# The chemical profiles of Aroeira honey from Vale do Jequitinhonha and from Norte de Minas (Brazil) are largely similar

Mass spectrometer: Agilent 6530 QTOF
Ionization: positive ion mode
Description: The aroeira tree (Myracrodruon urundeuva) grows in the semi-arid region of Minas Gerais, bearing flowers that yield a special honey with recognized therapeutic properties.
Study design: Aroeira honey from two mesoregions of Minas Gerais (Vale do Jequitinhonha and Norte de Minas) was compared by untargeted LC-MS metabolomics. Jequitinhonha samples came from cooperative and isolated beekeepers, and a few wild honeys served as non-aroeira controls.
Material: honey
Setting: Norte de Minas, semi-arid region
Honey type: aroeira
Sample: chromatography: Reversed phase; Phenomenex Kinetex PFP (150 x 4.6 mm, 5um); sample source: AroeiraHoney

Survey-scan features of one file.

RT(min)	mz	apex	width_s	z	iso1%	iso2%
4.34	216.121	9.6e2	4	-	-	-
4.35	250.086	1.1e3	4	-	-	-
4.36	140.986	1.2e3	14	-	-	-
4.37	126.966	1.0e3	9	-	-	-
4.38	289.092	1.2e3	6	-	-	-
4.38	109.101	1.2e3	7	-	-	-
4.38	113.002	9.6e2	2	-	-	-
4.40	316.994	1.2e3	21	-	-	-
4.40	241.027	1.0e3	3	-	-	-
4.41	353.302	1.2e3	23	-	-	-
4.41	254.996	9.2e2	22	-	-	-
4.42	120.954	2.4e3	59	-	-	-
4.42	126.949	1.4e3	7	-	-	-
4.43	102.943	1.6e3	3	-	-	-
4.43	174.991	1.5e3	23	-	-	-
4.43	297.241	1.4e3	33	-	-	-
4.44	104.009	1.3e3	37	-	-	-
4.46	124.960	9.4e2	19	-	-	-
4.47	273.187	1.0e3	15	-	-	-
4.48	142.906	1.0e3	15	-	-	-
4.48	166.959	1.6e3	34	-	-	-
4.48	265.022	1.5e3	8	-	-	-
4.48	105.070	1.0e3	7	-	-	-
4.48	114.969	9.6e2	4	-	-	-
4.49	289.089	1.8e3	10	-	-	-
4.49	132.101	1.5e3	9	-	-	-
4.49	241.031	9.9e2	4	-	-	-
4.49	137.966	9.4e2	8	-	-	-
4.51	152.903	2.8e3	113	-	-	-
4.51	216.123	1.1e3	10	-	-	-
4.51	159.022	1.0e3	5	-	-	-
4.51	250.089	1.0e3	4	-	-	-
4.51	126.970	1.0e3	4	-	-	-
4.51	301.091	9.6e2	7	-	-	-
4.52	294.157	1.6e3	5	-	-	-
4.52	207.033	1.4e3	3	-	-	-
4.52	407.116	1.2e3	6	-	-	-
4.52	135.080	1.1e3	7	-	-	-
4.53	142.123	1.4e3	22	-	-	-
4.53	141.958	1.3e3	9	-	-	-
